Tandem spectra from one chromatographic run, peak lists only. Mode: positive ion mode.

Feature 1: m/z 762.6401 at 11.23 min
peak_mz <- c(147.048, 149.130, 165.135, 307.263, 323.254, 324.258, 326.271, 337.102, 367.275, 445.223, 758.583, 759.542, 759.587, 760.544)
intensity <- c(17, 17, 15, 82, 100, 15, 16, 17, 15, 21, 36, 35, 24, 16)

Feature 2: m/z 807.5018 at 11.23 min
peak_mz <- c(307.264, 323.259, 337.103, 338.101, 381.259, 493.384, 494.386, 495.392)
intensity <- c(6, 4, 30, 7, 11, 100, 32, 5)

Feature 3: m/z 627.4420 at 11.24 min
peak_mz <- c(115.077, 117.091, 157.123, 233.173, 307.262, 323.256, 389.251, 447.293, 448.300, 505.334, 563.378, 625.444, 625.498, 627.448)
intensity <- c(19, 15, 18, 33, 57, 72, 18, 30, 20, 14, 18, 26, 100, 29)

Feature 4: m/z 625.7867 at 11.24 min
peak_mz <- c(115.074, 117.091, 157.122, 175.133, 233.171, 293.172, 323.257, 388.238, 389.252, 438.281, 447.285, 505.329, 621.423, 623.459)
intensity <- c(66, 73, 32, 62, 68, 32, 100, 32, 28, 30, 70, 51, 33, 36)

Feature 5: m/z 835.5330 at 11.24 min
peak_mz <- c(117.092, 215.146, 227.199, 231.142, 309.277, 365.136, 366.135, 367.141, 493.385, 494.388, 831.681, 832.596, 832.683, 833.682)
intensity <- c(12, 10, 14, 10, 14, 88, 24, 10, 100, 28, 10, 9, 12, 13)

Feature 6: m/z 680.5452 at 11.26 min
peak_mz <- c(135.116, 233.148, 279.155, 337.102, 338.106, 361.237, 365.134, 366.139, 401.226, 677.535, 678.532, 680.550)
intensity <- c(4, 5, 5, 37, 11, 9, 100, 19, 4, 21, 14, 25)

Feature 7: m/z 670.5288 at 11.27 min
peak_mz <- c(127.075, 209.114, 228.199, 279.224, 307.256, 323.258, 324.260, 377.333, 385.197, 386.204, 386.237, 387.216, 668.559, 670.531)
intensity <- c(6, 6, 6, 6, 19, 54, 8, 6, 17, 11, 6, 7, 11, 100)

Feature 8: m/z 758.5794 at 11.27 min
peak_mz <- c(124.084, 184.071, 228.200, 251.128, 307.262, 323.255, 337.100, 411.365, 445.229, 754.615, 755.530, 755.597, 756.560, 758.586)
intensity <- c(10, 30, 10, 12, 10, 42, 17, 12, 10, 10, 15, 18, 12, 100)

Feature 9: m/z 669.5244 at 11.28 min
peak_mz <- c(183.168, 227.201, 228.204, 229.203, 323.260, 383.216, 385.199, 387.245, 599.460, 600.472, 666.577, 667.481, 667.552, 669.525)
intensity <- c(3, 4, 3, 4, 15, 3, 3, 4, 6, 3, 6, 4, 5, 100)

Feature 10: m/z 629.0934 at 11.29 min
peak_mz <- c(117.090, 175.132, 233.169, 307.261, 323.260, 389.248, 447.292, 467.309, 505.337, 563.374, 625.502, 626.504, 627.506, 629.092)
intensity <- c(27, 21, 31, 61, 48, 30, 48, 24, 44, 25, 50, 69, 34, 100)

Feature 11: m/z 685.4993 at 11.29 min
peak_mz <- c(111.085, 166.104, 283.260, 373.146, 399.211, 401.228, 402.230, 403.238, 682.560, 682.600, 682.969, 683.197, 683.478, 685.497)
intensity <- c(8, 9, 11, 12, 24, 100, 13, 35, 11, 8, 9, 11, 23, 89)

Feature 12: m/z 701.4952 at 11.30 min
peak_mz <- c(111.076, 167.106, 217.198, 265.219, 311.293, 312.299, 323.263, 417.228, 522.514, 697.547, 698.574, 699.467, 699.565, 701.496)
intensity <- c(12, 15, 12, 11, 55, 14, 11, 61, 11, 10, 12, 32, 13, 100)

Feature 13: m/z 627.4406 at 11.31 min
peak_mz <- c(117.091, 175.132, 186.121, 197.119, 233.174, 307.262, 323.257, 380.246, 389.251, 447.292, 505.333, 621.417, 625.500, 627.449)
intensity <- c(23, 13, 9, 7, 17, 12, 12, 7, 16, 18, 20, 11, 100, 10)

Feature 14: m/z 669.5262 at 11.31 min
peak_mz <- c(227.204, 323.257, 343.222, 365.136, 383.217, 385.228, 387.246, 401.231, 599.466, 600.460, 666.548, 667.492, 667.586, 669.527)
intensity <- c(7, 17, 8, 4, 4, 6, 6, 4, 10, 6, 5, 5, 4, 100)

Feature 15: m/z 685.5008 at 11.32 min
peak_mz <- c(209.124, 307.265, 384.206, 395.359, 399.211, 400.227, 401.229, 402.236, 619.497, 629.429, 682.557, 683.483, 683.562, 685.499)
intensity <- c(6, 9, 6, 7, 15, 11, 100, 27, 6, 12, 9, 13, 7, 75)

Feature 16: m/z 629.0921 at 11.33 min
peak_mz <- c(117.089, 175.133, 307.260, 323.255, 389.251, 447.294, 505.331, 563.373, 621.419, 625.498, 626.500, 627.463, 627.506, 629.090)
intensity <- c(39, 23, 66, 40, 32, 31, 26, 37, 35, 61, 92, 27, 27, 100)

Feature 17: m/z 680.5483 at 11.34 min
peak_mz <- c(153.090, 199.150, 209.115, 267.156, 279.158, 297.166, 337.103, 338.107, 361.237, 365.135, 366.137, 677.529, 678.533, 680.556)
intensity <- c(6, 4, 7, 7, 6, 7, 50, 9, 14, 100, 21, 22, 15, 20)

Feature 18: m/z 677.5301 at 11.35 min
peak_mz <- c(223.131, 279.163, 307.261, 337.104, 338.104, 343.222, 361.234, 365.135, 366.138, 391.246, 675.514, 677.531)
intensity <- c(5, 5, 22, 43, 7, 5, 10, 100, 16, 8, 6, 28)

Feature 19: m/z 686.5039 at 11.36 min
peak_mz <- c(323.261, 399.213, 401.229, 402.236, 403.246, 686.500)
intensity <- c(5, 9, 100, 19, 6, 34)

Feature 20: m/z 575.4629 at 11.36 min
peak_mz <- c(121.070, 166.086, 177.131, 227.199, 228.204, 261.149, 275.164, 289.180, 291.194, 319.221, 337.107, 573.426, 573.451, 575.460)
intensity <- c(9, 8, 9, 84, 10, 36, 11, 13, 8, 26, 35, 23, 23, 100)

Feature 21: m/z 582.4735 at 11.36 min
peak_mz <- c(105.071, 109.100, 157.104, 162.141, 185.130, 209.115, 315.227, 323.254, 333.274, 337.103, 379.244, 496.833, 524.411, 582.474)
intensity <- c(19, 17, 15, 18, 15, 27, 20, 25, 15, 19, 34, 15, 24, 100)

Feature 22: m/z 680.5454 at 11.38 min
peak_mz <- c(209.116, 223.131, 337.103, 338.105, 361.234, 365.135, 366.140, 677.532, 678.540, 680.554)
intensity <- c(7, 5, 43, 12, 16, 100, 21, 10, 7, 10)

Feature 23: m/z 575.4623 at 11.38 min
peak_mz <- c(227.199, 228.204, 261.107, 261.146, 275.155, 292.190, 319.224, 320.227, 337.101, 345.279, 365.130, 572.424, 573.443, 575.459)
intensity <- c(100, 25, 11, 17, 8, 7, 57, 15, 14, 6, 23, 6, 25, 76)

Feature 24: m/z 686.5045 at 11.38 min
peak_mz <- c(249.104, 283.257, 337.105, 401.229, 402.232, 403.231, 683.476, 683.514, 684.484, 684.550, 686.503)
intensity <- c(4, 4, 4, 100, 31, 6, 12, 8, 8, 5, 14)

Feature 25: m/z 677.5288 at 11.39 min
peak_mz <- c(307.263, 337.103, 338.108, 361.236, 365.134, 366.138, 391.244, 675.520, 677.534)
intensity <- c(11, 47, 5, 11, 100, 16, 8, 9, 17)

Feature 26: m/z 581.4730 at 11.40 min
peak_mz <- c(189.166, 191.107, 203.181, 227.201, 229.206, 269.144, 297.142, 298.145, 299.169, 300.160, 329.195, 379.245, 579.513, 581.470)
intensity <- c(3, 3, 3, 3, 4, 3, 5, 3, 12, 3, 3, 3, 4, 100)

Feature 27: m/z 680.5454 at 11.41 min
peak_mz <- c(337.102, 338.110, 361.234, 365.135, 366.139, 367.145, 677.531, 678.536, 680.552)
intensity <- c(56, 13, 5, 100, 28, 4, 21, 8, 9)

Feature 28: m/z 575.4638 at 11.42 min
peak_mz <- c(207.100, 227.199, 228.205, 261.140, 263.155, 291.192, 319.225, 337.104, 365.133, 573.438, 575.465)
intensity <- c(9, 100, 10, 9, 6, 7, 18, 5, 4, 16, 46)

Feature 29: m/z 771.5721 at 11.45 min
peak_mz <- c(184.066, 187.147, 211.088, 323.169, 337.107, 411.364, 485.291, 487.304, 491.371, 767.555, 768.555, 768.611, 769.553, 771.579)
intensity <- c(15, 16, 15, 14, 25, 12, 20, 30, 11, 13, 17, 25, 64, 100)

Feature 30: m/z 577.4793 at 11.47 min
peak_mz <- c(227.200, 228.203, 319.222, 321.236, 575.462, 577.477)
intensity <- c(100, 20, 8, 13, 25, 42)

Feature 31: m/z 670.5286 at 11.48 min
peak_mz <- c(100.109, 307.263, 323.255, 343.220, 384.213, 387.212, 599.457, 600.470, 601.470, 667.535, 668.470, 668.505, 668.561, 670.529)
intensity <- c(6, 10, 10, 18, 5, 7, 47, 24, 6, 6, 5, 5, 5, 100)

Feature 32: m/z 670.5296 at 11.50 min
peak_mz <- c(177.114, 307.257, 323.257, 343.221, 344.220, 366.144, 383.218, 385.229, 389.224, 599.460, 600.463, 667.489, 668.523, 670.531)
intensity <- c(6, 6, 12, 11, 6, 6, 6, 6, 7, 24, 24, 7, 8, 100)

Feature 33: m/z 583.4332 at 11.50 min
peak_mz <- c(299.160, 581.473, 583.431)
intensity <- c(8, 100, 6)

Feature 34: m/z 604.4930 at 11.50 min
peak_mz <- c(123.041, 133.096, 227.203, 255.232, 283.262, 297.282, 319.185, 320.188, 321.239, 367.151, 601.442, 601.479, 602.476, 604.493)
intensity <- c(14, 10, 14, 11, 26, 16, 100, 29, 32, 10, 17, 31, 25, 57)

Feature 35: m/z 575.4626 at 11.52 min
peak_mz <- c(227.200, 228.203, 261.108, 319.224, 320.226, 573.449, 575.462)
intensity <- c(100, 11, 4, 28, 8, 5, 52)

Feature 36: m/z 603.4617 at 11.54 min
peak_mz <- c(158.963, 251.121, 251.215, 301.173, 317.170, 319.185, 320.196, 337.109, 365.131, 366.135, 555.432, 573.437, 601.481, 603.465)
intensity <- c(9, 4, 5, 5, 14, 100, 16, 6, 10, 8, 4, 5, 41, 32)

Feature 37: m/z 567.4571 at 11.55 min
peak_mz <- c(135.117, 141.127, 147.014, 153.126, 162.996, 193.125, 226.946, 282.277, 283.170, 295.903, 297.195, 362.920, 565.488, 567.457)
intensity <- c(8, 7, 9, 7, 7, 8, 7, 8, 7, 7, 7, 7, 10, 100)

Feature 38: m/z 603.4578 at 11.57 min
peak_mz <- c(261.109, 283.264, 297.275, 317.170, 319.187, 320.189, 321.202, 344.221, 365.126, 601.468, 603.452)
intensity <- c(6, 5, 5, 5, 100, 14, 5, 5, 5, 20, 24)

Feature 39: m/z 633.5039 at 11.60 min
peak_mz <- c(226.953, 227.194, 241.215, 309.277, 317.173, 318.176, 319.186, 325.274, 346.210, 347.219, 355.274, 630.479, 631.469, 633.506)
intensity <- c(16, 23, 10, 19, 35, 42, 12, 16, 10, 33, 13, 30, 18, 100)

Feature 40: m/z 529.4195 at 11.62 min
peak_mz <- c(90.974, 113.132, 158.971, 177.104, 215.128, 217.117, 227.201, 228.199, 233.109, 243.128, 245.149, 246.139, 278.061, 529.418)
intensity <- c(6, 7, 6, 6, 7, 6, 100, 9, 5, 6, 12, 5, 5, 14)

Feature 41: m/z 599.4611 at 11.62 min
peak_mz <- c(149.130, 158.969, 167.145, 170.121, 205.119, 252.268, 301.208, 317.172, 319.187, 341.204, 343.222, 411.369, 597.441, 599.459)
intensity <- c(7, 7, 6, 7, 7, 7, 8, 6, 17, 27, 100, 6, 10, 53)

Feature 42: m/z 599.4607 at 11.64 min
peak_mz <- c(133.088, 173.094, 255.232, 261.315, 301.210, 319.185, 341.201, 343.221, 343.340, 344.221, 596.504, 597.464, 597.515, 599.457)
intensity <- c(6, 7, 15, 7, 22, 15, 16, 100, 11, 44, 10, 13, 15, 47)

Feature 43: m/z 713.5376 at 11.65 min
peak_mz <- c(133.102, 278.223, 401.228, 402.226, 403.242, 429.254, 431.236, 431.273, 646.461, 647.445, 670.975, 710.606, 711.549, 713.539)
intensity <- c(10, 11, 50, 11, 19, 41, 13, 11, 14, 14, 12, 18, 24, 100)

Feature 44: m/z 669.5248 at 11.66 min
peak_mz <- c(227.201, 228.200, 343.222, 365.139, 383.219, 385.234, 387.243, 441.319, 599.459, 600.462, 666.565, 667.520, 667.572, 669.521)
intensity <- c(18, 16, 61, 18, 17, 88, 22, 14, 100, 38, 26, 19, 24, 85)

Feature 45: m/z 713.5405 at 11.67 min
peak_mz <- c(133.099, 136.118, 179.107, 227.198, 282.284, 399.213, 401.240, 429.260, 597.443, 693.656, 710.587, 711.516, 711.573, 713.541)
intensity <- c(15, 12, 16, 17, 14, 13, 35, 17, 13, 23, 30, 41, 43, 100)

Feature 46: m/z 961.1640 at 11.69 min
peak_mz <- c(117.090, 175.133, 215.143, 233.173, 244.165, 679.464, 795.545, 853.584, 957.745, 958.186, 958.693, 959.193, 959.652, 961.169)
intensity <- c(51, 21, 47, 44, 22, 19, 20, 22, 35, 65, 100, 64, 42, 80)

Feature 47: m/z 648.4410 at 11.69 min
peak_mz <- c(186.125, 215.145, 337.103, 338.109, 389.250, 447.292, 505.334, 506.345, 648.441)
intensity <- c(5, 6, 100, 15, 4, 6, 5, 5, 11)

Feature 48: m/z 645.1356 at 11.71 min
peak_mz <- c(87.045, 117.090, 157.119, 175.133, 233.174, 273.178, 389.249, 438.294, 445.276, 447.295, 505.330, 563.374, 621.422, 643.484)
intensity <- c(31, 100, 50, 84, 67, 28, 49, 35, 48, 88, 54, 53, 41, 48)

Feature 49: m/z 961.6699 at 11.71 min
peak_mz <- c(157.124, 186.127, 244.162, 273.187, 302.206, 447.299, 958.204, 958.684, 959.194, 959.643, 959.690, 959.758, 960.143, 961.681)
intensity <- c(37, 26, 24, 33, 21, 29, 64, 100, 67, 35, 28, 23, 44, 73)

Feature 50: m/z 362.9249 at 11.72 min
peak_mz <- c(91.053, 104.009, 105.033, 106.037, 125.094, 133.095, 158.962, 161.129, 163.074, 164.079, 226.955, 243.096, 268.303, 360.209)
intensity <- c(14, 11, 100, 8, 12, 10, 8, 9, 83, 43, 12, 25, 8, 9)

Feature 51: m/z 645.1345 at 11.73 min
peak_mz <- c(117.090, 157.120, 175.133, 186.124, 233.174, 313.200, 331.207, 389.249, 438.790, 447.294, 505.332, 563.374, 621.423, 643.487)
intensity <- c(83, 50, 85, 65, 96, 37, 42, 62, 35, 85, 100, 81, 57, 35)

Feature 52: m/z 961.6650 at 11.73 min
peak_mz <- c(117.090, 215.142, 233.171, 273.190, 447.282, 505.337, 621.437, 957.657, 958.185, 958.682, 959.185, 959.671, 959.769, 961.661)
intensity <- c(42, 18, 35, 41, 17, 19, 18, 17, 45, 100, 69, 42, 23, 89)

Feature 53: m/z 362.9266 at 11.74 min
peak_mz <- c(90.975, 105.033, 106.040, 106.067, 155.969, 163.074, 164.079, 243.098, 295.097, 303.163, 321.146, 343.182, 347.172, 361.287)
intensity <- c(11, 72, 38, 9, 10, 100, 52, 31, 7, 12, 7, 9, 8, 10)

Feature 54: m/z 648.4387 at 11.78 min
peak_mz <- c(117.090, 157.122, 175.133, 313.198, 337.103, 338.105, 389.247, 438.283, 447.294, 505.335, 563.376, 564.379, 621.422, 648.438)
intensity <- c(7, 9, 10, 8, 100, 12, 11, 6, 15, 14, 9, 7, 14, 33)

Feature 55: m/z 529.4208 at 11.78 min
peak_mz <- c(82.066, 191.017, 227.200, 227.241, 228.202, 233.082, 394.225, 513.376, 529.418)
intensity <- c(7, 6, 100, 8, 9, 5, 5, 10, 45)

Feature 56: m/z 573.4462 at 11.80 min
peak_mz <- c(101.066, 173.116, 205.042, 227.200, 233.114, 261.114, 261.142, 291.194, 292.193, 310.296, 319.225, 337.105, 365.141, 573.446)
intensity <- c(5, 5, 5, 100, 57, 6, 13, 55, 5, 5, 7, 16, 7, 23)

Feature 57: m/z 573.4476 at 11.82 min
peak_mz <- c(227.200, 228.201, 233.112, 234.119, 257.281, 261.110, 261.143, 291.193, 292.194, 319.230, 337.104, 338.100, 365.139, 573.449)
intensity <- c(100, 9, 41, 12, 5, 5, 6, 54, 10, 7, 7, 5, 6, 27)

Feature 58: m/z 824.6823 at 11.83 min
peak_mz <- c(158.961, 255.231, 256.235, 299.259, 367.259, 411.374, 415.320, 466.334, 466.792, 584.386, 821.662, 822.597, 822.665, 824.684)
intensity <- c(6, 100, 16, 5, 5, 8, 6, 5, 7, 5, 8, 5, 6, 26)

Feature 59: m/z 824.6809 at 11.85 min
peak_mz <- c(133.087, 145.100, 176.131, 240.095, 254.196, 255.230, 256.233, 299.251, 394.332, 822.230, 822.561, 822.665, 822.901, 824.682)
intensity <- c(8, 6, 6, 6, 6, 100, 16, 12, 6, 12, 7, 9, 14, 30)

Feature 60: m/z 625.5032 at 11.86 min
peak_mz <- c(155.108, 197.148, 210.114, 213.157, 277.176, 309.291, 317.167, 341.205, 375.319, 471.380, 513.402, 623.477, 623.519, 625.500)
intensity <- c(13, 10, 10, 12, 11, 15, 15, 14, 10, 22, 10, 15, 15, 100)

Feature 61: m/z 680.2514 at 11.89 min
peak_mz <- c(227.202, 337.102, 338.107, 365.135, 366.138)
intensity <- c(6, 46, 13, 100, 24)

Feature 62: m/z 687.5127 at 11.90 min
peak_mz <- c(195.145, 201.106, 373.224, 386.243, 400.078, 401.229, 403.247, 411.358, 429.327, 549.408, 648.915, 684.532, 685.495, 687.512)
intensity <- c(11, 10, 11, 10, 10, 68, 100, 14, 9, 10, 9, 13, 40, 78)

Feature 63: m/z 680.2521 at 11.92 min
peak_mz <- c(227.200, 337.103, 338.104, 365.133, 366.137)
intensity <- c(4, 41, 9, 100, 22)

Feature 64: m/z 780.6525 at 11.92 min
peak_mz <- c(109.063, 110.101, 117.091, 145.104, 227.127, 233.202, 255.230, 256.237, 337.102, 443.285, 499.301, 777.629, 778.611, 780.660)
intensity <- c(7, 7, 10, 9, 9, 8, 100, 13, 8, 8, 10, 20, 9, 12)

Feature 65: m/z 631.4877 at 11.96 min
peak_mz <- c(99.076, 227.200, 233.113, 255.231, 307.260, 319.189, 320.200, 325.268, 345.201, 346.201, 347.223, 629.467, 629.539, 631.485)
intensity <- c(13, 15, 17, 29, 13, 100, 16, 13, 26, 12, 14, 25, 20, 67)

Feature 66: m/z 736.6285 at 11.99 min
peak_mz <- c(158.966, 175.148, 220.210, 226.949, 233.192, 255.229, 256.234, 283.262, 369.229, 602.513, 733.607, 734.531, 734.660, 736.621)
intensity <- c(10, 9, 8, 12, 9, 100, 17, 8, 8, 8, 20, 13, 8, 16)

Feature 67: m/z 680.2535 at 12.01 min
peak_mz <- c(337.102, 338.107, 365.134, 366.138, 399.217)
intensity <- c(52, 9, 100, 26, 6)

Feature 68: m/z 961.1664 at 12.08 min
peak_mz <- c(157.123, 175.139, 233.173, 244.163, 291.216, 360.247, 505.333, 563.388, 737.510, 795.549, 958.183, 958.688, 959.189, 961.165)
intensity <- c(18, 16, 14, 16, 21, 13, 15, 15, 15, 14, 36, 69, 38, 100)

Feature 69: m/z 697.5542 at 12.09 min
peak_mz <- c(137.098, 149.130, 168.078, 243.137, 246.164, 256.230, 319.219, 337.107, 338.117, 358.168, 413.258, 415.249, 695.553, 697.557)
intensity <- c(18, 14, 10, 10, 9, 16, 10, 15, 9, 10, 11, 12, 23, 100)

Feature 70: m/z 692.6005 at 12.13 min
peak_mz <- c(135.117, 145.077, 179.108, 181.126, 209.118, 255.231, 256.229, 267.152, 288.934, 354.906, 496.328, 503.340, 689.539, 690.523)
intensity <- c(9, 8, 7, 6, 7, 100, 21, 7, 6, 6, 11, 7, 11, 15)

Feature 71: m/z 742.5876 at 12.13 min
peak_mz <- c(168.115, 184.073, 257.228, 283.262, 338.116, 361.233, 419.260, 488.341, 573.488, 599.486, 739.534, 739.600, 740.561, 742.592)
intensity <- c(11, 20, 12, 12, 13, 19, 12, 12, 12, 17, 15, 21, 12, 100)

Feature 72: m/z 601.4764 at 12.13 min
peak_mz <- c(143.085, 163.112, 179.139, 216.925, 233.158, 261.144, 262.146, 283.268, 289.174, 313.287, 323.328, 337.103, 365.139, 599.463)
intensity <- c(7, 12, 5, 5, 6, 100, 8, 5, 7, 6, 5, 8, 7, 11)

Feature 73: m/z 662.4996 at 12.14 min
peak_mz <- c(117.090, 175.130, 215.138, 233.176, 311.296, 312.296, 351.224, 361.229, 389.250, 447.290, 503.323, 505.341, 621.415, 659.496)
intensity <- c(27, 27, 23, 19, 100, 31, 20, 18, 43, 33, 22, 22, 21, 30)

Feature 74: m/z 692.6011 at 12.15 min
peak_mz <- c(178.130, 179.103, 226.943, 255.230, 256.237, 287.146, 395.911, 612.411, 668.126, 689.523, 690.502)
intensity <- c(4, 5, 5, 100, 22, 6, 4, 6, 5, 13, 5)

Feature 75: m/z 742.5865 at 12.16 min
peak_mz <- c(90.090, 125.094, 205.189, 213.112, 347.190, 432.318, 444.257, 473.361, 738.553, 739.495, 739.569, 740.497, 740.569, 742.589)
intensity <- c(10, 10, 10, 9, 9, 10, 9, 9, 9, 9, 23, 10, 18, 100)

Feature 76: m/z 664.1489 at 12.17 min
peak_mz <- c(115.076, 117.090, 175.130, 233.173, 247.830, 311.291, 312.295, 380.244, 389.254, 447.286, 503.321, 505.327, 563.373, 621.422)
intensity <- c(45, 71, 100, 90, 37, 69, 65, 35, 58, 83, 44, 76, 38, 46)

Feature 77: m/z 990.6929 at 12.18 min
peak_mz <- c(115.076, 117.090, 175.133, 447.291, 621.417, 679.445, 795.541, 853.581, 911.613, 912.633, 987.709, 988.697, 989.178, 990.686)
intensity <- c(47, 43, 34, 49, 53, 34, 62, 43, 34, 32, 49, 44, 55, 100)

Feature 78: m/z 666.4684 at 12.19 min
peak_mz <- c(117.091, 157.116, 175.133, 291.209, 380.236, 389.244, 409.270, 438.283, 447.287, 448.295, 505.335, 563.365, 564.377, 621.420)
intensity <- c(66, 60, 84, 36, 38, 67, 47, 47, 46, 38, 100, 36, 46, 66)

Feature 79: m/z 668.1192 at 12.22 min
peak_mz <- c(117.089, 233.171, 351.221, 380.241, 389.246, 390.255, 409.263, 409.768, 447.291, 505.341, 621.419, 665.565, 666.566, 668.123)
intensity <- c(40, 36, 40, 51, 35, 38, 40, 46, 69, 55, 44, 100, 45, 86)

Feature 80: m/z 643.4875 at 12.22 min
peak_mz <- c(117.090, 157.122, 204.154, 301.139, 315.092, 317.168, 318.185, 333.107, 389.168, 438.795, 621.414, 641.473, 641.531, 643.488)
intensity <- c(10, 9, 6, 11, 13, 100, 8, 13, 31, 6, 9, 15, 14, 18)

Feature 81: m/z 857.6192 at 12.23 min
peak_mz <- c(117.090, 175.128, 233.180, 291.215, 306.202, 429.366, 447.290, 790.585, 792.592, 793.590, 853.612, 853.659, 854.670, 855.658)
intensity <- c(19, 18, 14, 18, 17, 14, 11, 11, 100, 24, 12, 18, 12, 29)

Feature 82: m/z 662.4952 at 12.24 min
peak_mz <- c(117.092, 157.121, 175.133, 186.122, 215.164, 233.172, 291.217, 311.291, 389.248, 438.283, 447.295, 505.333, 563.372, 621.417)
intensity <- c(50, 32, 79, 28, 27, 100, 76, 98, 42, 49, 52, 71, 30, 43)

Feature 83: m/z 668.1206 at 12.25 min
peak_mz <- c(117.089, 175.134, 186.122, 233.174, 371.240, 380.241, 438.291, 447.289, 505.328, 563.380, 621.416, 665.561, 666.568, 668.121)
intensity <- c(26, 28, 23, 38, 31, 40, 31, 50, 40, 23, 51, 47, 31, 100)

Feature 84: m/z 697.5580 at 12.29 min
peak_mz <- c(124.036, 165.128, 207.142, 255.233, 267.200, 283.258, 380.251, 387.257, 401.238, 412.249, 415.281, 694.610, 695.503, 697.554)
intensity <- c(7, 5, 6, 6, 5, 5, 5, 6, 6, 5, 8, 6, 7, 100)

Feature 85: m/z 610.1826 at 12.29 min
peak_mz <- c(167.053, 239.092, 268.978, 283.260, 285.006, 299.059, 300.057, 337.105, 338.107, 355.068, 356.069, 357.073, 373.082, 400.983)
intensity <- c(26, 40, 22, 17, 24, 51, 19, 26, 14, 100, 31, 21, 16, 19)

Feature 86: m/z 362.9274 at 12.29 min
peak_mz <- c(90.975, 105.034, 116.052, 151.111, 158.962, 163.076, 164.083, 182.891, 221.099, 225.070, 243.101, 265.141, 360.212, 361.149)
intensity <- c(17, 72, 8, 9, 17, 100, 27, 10, 9, 12, 43, 8, 7, 11)

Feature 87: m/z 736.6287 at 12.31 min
peak_mz <- c(235.172, 255.232, 256.235, 284.265, 733.565, 734.592, 736.633)
intensity <- c(4, 100, 17, 5, 5, 6, 7)

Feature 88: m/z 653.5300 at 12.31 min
peak_mz <- c(337.104, 338.105, 653.533)
intensity <- c(100, 21, 26)

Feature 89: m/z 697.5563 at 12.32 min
peak_mz <- c(127.114, 218.925, 219.069, 255.235, 257.242, 315.274, 356.274, 366.815, 401.227, 627.498, 628.491, 694.597, 695.560, 697.562)
intensity <- c(5, 4, 6, 5, 8, 5, 4, 5, 8, 6, 5, 7, 7, 100)

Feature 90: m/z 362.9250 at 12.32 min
peak_mz <- c(90.972, 105.033, 106.036, 149.105, 158.963, 163.032, 163.076, 164.075, 226.962, 243.104, 249.144, 324.355, 361.185, 361.252)
intensity <- c(12, 100, 26, 9, 15, 17, 77, 26, 10, 17, 13, 11, 21, 15)

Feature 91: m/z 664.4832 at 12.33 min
peak_mz <- c(117.089, 157.121, 175.132, 186.124, 233.174, 273.184, 291.217, 389.250, 447.293, 448.293, 467.309, 505.333, 563.377, 621.420)
intensity <- c(100, 31, 69, 61, 85, 30, 33, 63, 84, 28, 29, 62, 69, 51)

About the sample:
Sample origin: Homo sapiens
Instrument: maXis
Study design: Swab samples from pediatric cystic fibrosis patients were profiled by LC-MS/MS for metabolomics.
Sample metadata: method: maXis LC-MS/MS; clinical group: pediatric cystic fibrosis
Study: Pediatric CF samples
MassIVE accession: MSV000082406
